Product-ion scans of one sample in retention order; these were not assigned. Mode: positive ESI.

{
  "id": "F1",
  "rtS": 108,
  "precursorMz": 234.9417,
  "peaks": [[216.9448, 1.00], [144.9869, 0.67], [202.9517, 0.61], [175.0530, 0.56], [200.9406, 0.41], [217.0305, 0.15]]
}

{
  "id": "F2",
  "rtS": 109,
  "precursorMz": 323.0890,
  "peaks": [[277.0956, 1.00], [278.0962, 0.41], [295.1019, 0.38], [207.0513, 0.24], [251.0792, 0.22], [285.8658, 0.14], [296.1102, 0.14], [147.1170, 0.13], [233.0631, 0.12], [234.0754, 0.11], [145.0251, 0.11], [181.0345, 0.11], [190.0478, 0.10], [225.0681, 0.08]]
}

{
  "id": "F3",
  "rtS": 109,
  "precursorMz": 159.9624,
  "peaks": [[148.0570, 1.00], [117.0394, 0.77], [97.9715, 0.66], [90.9456, 0.62], [100.9870, 0.60], [131.9727, 0.50], [140.0162, 0.37], [132.9690, 0.25], [126.0403, 0.24]]
}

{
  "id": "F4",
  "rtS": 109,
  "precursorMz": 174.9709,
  "peaks": [[158.0042, 1.00], [156.9756, 0.68], [130.0382, 0.51], [159.0986, 0.38], [113.9291, 0.12]]
}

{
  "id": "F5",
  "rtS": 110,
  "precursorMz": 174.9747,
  "peaks": [[106.9903, 1.00], [134.9711, 0.75], [156.9762, 0.73], [146.0268, 0.64], [124.9995, 0.63], [153.0072, 0.57]]
}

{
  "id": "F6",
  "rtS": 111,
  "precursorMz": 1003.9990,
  "peaks": [[943.9988, 1.00], [945.0024, 0.37], [84.0810, 0.26], [723.1981, 0.15], [326.8577, 0.12], [658.9286, 0.12], [806.1901, 0.12], [842.4094, 0.12], [945.9630, 0.11], [921.9860, 0.09], [741.1512, 0.05], [322.3141, 0.03], [487.5142, 0.03]]
}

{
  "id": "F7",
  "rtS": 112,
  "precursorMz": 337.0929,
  "peaks": [[335.1681, 1.00], [235.0461, 0.16], [243.8788, 0.13], [190.0572, 0.12], [185.0776, 0.11], [297.0383, 0.11], [317.9421, 0.11], [334.8729, 0.10], [275.1920, 0.10], [195.1222, 0.10], [278.1725, 0.08], [305.8754, 0.08], [312.9209, 0.08], [249.1050, 0.07]]
}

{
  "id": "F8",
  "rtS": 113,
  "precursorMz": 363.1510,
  "peaks": [[326.1627, 1.00], [303.1025, 0.96], [361.1527, 0.89], [167.0463, 0.52], [354.8924, 0.19]]
}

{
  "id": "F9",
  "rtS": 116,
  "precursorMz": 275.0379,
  "peaks": [[194.0839, 1.00], [226.0712, 0.59], [195.0869, 0.31], [193.0734, 0.30], [211.0874, 0.29], [196.9163, 0.22], [239.9504, 0.21], [230.9281, 0.20], [234.9565, 0.20], [162.0352, 0.19], [257.2449, 0.16], [252.9521, 0.16], [166.0624, 0.15], [212.9246, 0.15]]
}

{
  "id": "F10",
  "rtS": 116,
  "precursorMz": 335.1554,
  "peaks": [[310.8909, 1.00], [312.9935, 1.00], [316.8618, 0.81], [217.1563, 0.78], [311.8306, 0.78], [252.8787, 0.72], [286.9678, 0.70], [272.9554, 0.57], [303.0533, 0.19], [262.7805, 0.18]]
}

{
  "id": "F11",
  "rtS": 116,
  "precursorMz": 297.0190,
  "peaks": [[222.0827, 1.00], [210.9335, 0.67], [259.9437, 0.67], [137.0765, 0.67], [274.9211, 0.64], [278.1323, 0.64], [293.0511, 0.64], [198.1000, 0.61], [208.0094, 0.61], [250.0596, 0.61], [295.1722, 0.49], [239.2315, 0.47], [166.0864, 0.45], [166.1067, 0.28]]
}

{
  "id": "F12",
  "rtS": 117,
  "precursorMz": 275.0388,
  "peaks": [[226.0742, 1.00], [195.0863, 0.40], [194.0844, 0.30], [215.0868, 0.18], [193.0777, 0.18], [211.0854, 0.18], [196.0919, 0.17], [182.0796, 0.17], [146.0573, 0.15], [146.0241, 0.14], [174.1293, 0.12], [258.9234, 0.12], [167.0704, 0.11], [234.9577, 0.11]]
}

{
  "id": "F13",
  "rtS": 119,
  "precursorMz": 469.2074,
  "peaks": [[394.0502, 1.00], [467.2076, 0.96], [287.1349, 0.86], [395.3737, 0.85], [434.8663, 0.85], [228.0635, 0.84], [345.8157, 0.80], [355.3133, 0.78], [398.8997, 0.78], [324.9534, 0.75], [407.1560, 0.70], [456.0593, 0.65], [361.1820, 0.60], [425.1127, 0.58]]
}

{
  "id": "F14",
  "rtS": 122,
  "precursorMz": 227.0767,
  "peaks": [[110.9731, 1.00], [184.9639, 0.93], [141.0566, 0.87], [93.0718, 0.79], [165.0443, 0.76], [191.0097, 0.74], [207.0414, 0.73], [146.0408, 0.64], [197.0146, 0.63], [197.0365, 0.56], [214.0757, 0.48], [161.0073, 0.46], [139.0408, 0.43], [217.0212, 0.38]]
}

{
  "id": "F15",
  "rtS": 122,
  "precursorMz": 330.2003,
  "peaks": [[313.1792, 1.00], [314.1915, 0.23], [145.0849, 0.20], [294.9193, 0.18], [315.1821, 0.17], [321.1906, 0.16], [276.9196, 0.15], [233.8992, 0.15], [312.9307, 0.14], [218.0365, 0.12], [291.8907, 0.11], [236.9489, 0.10], [270.1723, 0.10], [312.2233, 0.10]]
}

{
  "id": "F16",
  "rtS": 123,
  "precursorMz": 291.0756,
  "peaks": [[139.0384, 1.00], [165.0539, 0.26], [123.0436, 0.24], [140.0406, 0.19], [207.0637, 0.16], [147.0436, 0.14], [161.0580, 0.10], [273.0742, 0.09], [183.0688, 0.08], [135.0459, 0.07], [269.0612, 0.06], [181.0532, 0.06], [289.1822, 0.05], [208.0688, 0.05]]
}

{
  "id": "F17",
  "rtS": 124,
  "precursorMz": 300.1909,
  "peaks": [[283.1746, 1.00], [284.1771, 0.15], [133.0862, 0.10], [89.0587, 0.09], [177.1122, 0.08], [285.1828, 0.03], [178.1134, 0.03]]
}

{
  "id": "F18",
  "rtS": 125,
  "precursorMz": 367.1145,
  "peaks": [[321.1210, 1.00], [277.0937, 0.20], [322.1230, 0.19], [233.0691, 0.06], [251.0789, 0.05], [207.0512, 0.04], [211.9551, 0.03], [205.0373, 0.03], [299.9169, 0.03], [326.8987, 0.03], [321.1901, 0.03], [277.0315, 0.03], [278.1218, 0.03], [147.1007, 0.02]]
}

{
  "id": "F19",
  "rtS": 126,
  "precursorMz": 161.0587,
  "peaks": [[139.0499, 1.00], [126.0455, 0.54], [145.0186, 0.52], [143.9971, 0.47], [148.0551, 0.39], [117.0375, 0.32], [131.9746, 0.27], [106.9443, 0.25], [125.9813, 0.23], [100.9902, 0.22], [125.0568, 0.22], [141.9565, 0.19], [139.8427, 0.03]]
}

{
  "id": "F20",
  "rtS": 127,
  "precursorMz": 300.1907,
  "peaks": [[283.1743, 1.00], [284.1790, 0.12], [133.0854, 0.11], [177.1107, 0.07], [89.0590, 0.05], [239.1495, 0.03]]
}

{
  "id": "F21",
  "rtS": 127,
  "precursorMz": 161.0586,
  "peaks": [[139.0519, 1.00], [148.0577, 0.65], [143.9986, 0.56], [126.0438, 0.54], [104.0264, 0.39], [125.9859, 0.27], [152.0626, 0.23], [117.0379, 0.22], [141.9625, 0.20], [145.0134, 0.14], [120.9790, 0.14], [84.9569, 0.11], [143.0022, 0.11], [142.9613, 0.10]]
}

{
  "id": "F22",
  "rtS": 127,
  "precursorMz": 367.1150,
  "peaks": [[321.1223, 1.00], [277.0952, 0.15], [322.1262, 0.15], [189.0435, 0.11], [233.0707, 0.09], [231.0512, 0.07], [207.0458, 0.07], [251.0802, 0.05], [295.1078, 0.05], [278.0992, 0.05], [215.0587, 0.04], [234.0726, 0.04], [161.0670, 0.03], [147.0681, 0.03]]
}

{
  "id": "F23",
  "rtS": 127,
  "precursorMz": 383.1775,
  "peaks": [[215.0876, 1.00], [171.0623, 0.83], [259.1212, 0.59], [107.0675, 0.50], [153.0573, 0.42], [303.1439, 0.40], [85.0241, 0.34], [333.0487, 0.34], [260.1242, 0.32], [368.8841, 0.29], [343.1181, 0.27], [97.0250, 0.27], [358.2246, 0.26], [171.1052, 0.25]]
}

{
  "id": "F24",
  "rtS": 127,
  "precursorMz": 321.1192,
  "peaks": [[319.1320, 1.00], [188.0744, 0.69], [136.0788, 0.64], [127.0391, 0.55], [97.0265, 0.53], [281.8887, 0.49], [91.0542, 0.45], [250.9428, 0.43], [275.1274, 0.42], [211.0673, 0.41], [115.0740, 0.39], [261.1237, 0.37], [275.1772, 0.29], [169.0737, 0.16]]
}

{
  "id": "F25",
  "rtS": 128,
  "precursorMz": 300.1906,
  "peaks": [[283.1748, 1.00], [284.1787, 0.12], [133.0845, 0.11], [177.1110, 0.07], [89.0587, 0.05]]
}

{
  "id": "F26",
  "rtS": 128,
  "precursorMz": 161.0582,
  "peaks": [[139.0519, 1.00], [145.0144, 0.90], [148.0541, 0.68], [153.0061, 0.68], [127.0427, 0.44], [120.9894, 0.43], [141.9562, 0.41], [126.0596, 0.10]]
}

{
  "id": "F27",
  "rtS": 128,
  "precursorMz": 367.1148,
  "peaks": [[321.1212, 1.00], [322.1284, 0.13], [277.0998, 0.12], [233.0726, 0.11], [207.0544, 0.10], [251.0815, 0.08], [189.0419, 0.07], [171.0302, 0.04], [360.8326, 0.04], [338.0176, 0.03], [127.0429, 0.03], [234.0707, 0.03], [321.1818, 0.03], [295.1088, 0.03]]
}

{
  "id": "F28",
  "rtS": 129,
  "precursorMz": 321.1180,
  "peaks": [[319.1363, 1.00], [196.9139, 0.35], [107.0706, 0.34], [319.2986, 0.32], [302.0353, 0.29], [233.0723, 0.28], [230.9224, 0.24], [264.9641, 0.23], [282.9187, 0.23], [136.0738, 0.22], [245.9207, 0.22], [301.1328, 0.19], [173.0923, 0.17], [200.0997, 0.17]]
}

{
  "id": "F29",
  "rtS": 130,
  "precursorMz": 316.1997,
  "peaks": [[102.0898, 1.00], [111.0790, 0.35], [299.0865, 0.27], [123.1149, 0.27], [278.9012, 0.26], [296.9944, 0.25], [248.0108, 0.22], [296.9161, 0.21], [311.0940, 0.19], [241.9728, 0.18], [281.0969, 0.15], [214.0898, 0.15], [298.1978, 0.13], [211.0694, 0.12]]
}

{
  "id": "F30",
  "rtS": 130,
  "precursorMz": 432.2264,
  "peaks": [[383.1926, 1.00], [285.1244, 0.81], [153.0509, 0.60], [195.1256, 0.54], [125.0606, 0.53], [384.8857, 0.53], [110.0331, 0.47], [211.0690, 0.46], [295.0411, 0.45], [365.1793, 0.44], [171.0735, 0.43], [141.0563, 0.40], [241.1125, 0.39], [311.8868, 0.38]]
}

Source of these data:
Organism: Homo sapiens
Instrument: maXis
Material: facial skin swab
Extract: ethanol-water 1:1
Method: C18 reverse phase, ESI positive, maXis
Clinical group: healthy
Data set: Shiseido skin samples
Keywords: skin, beauty products
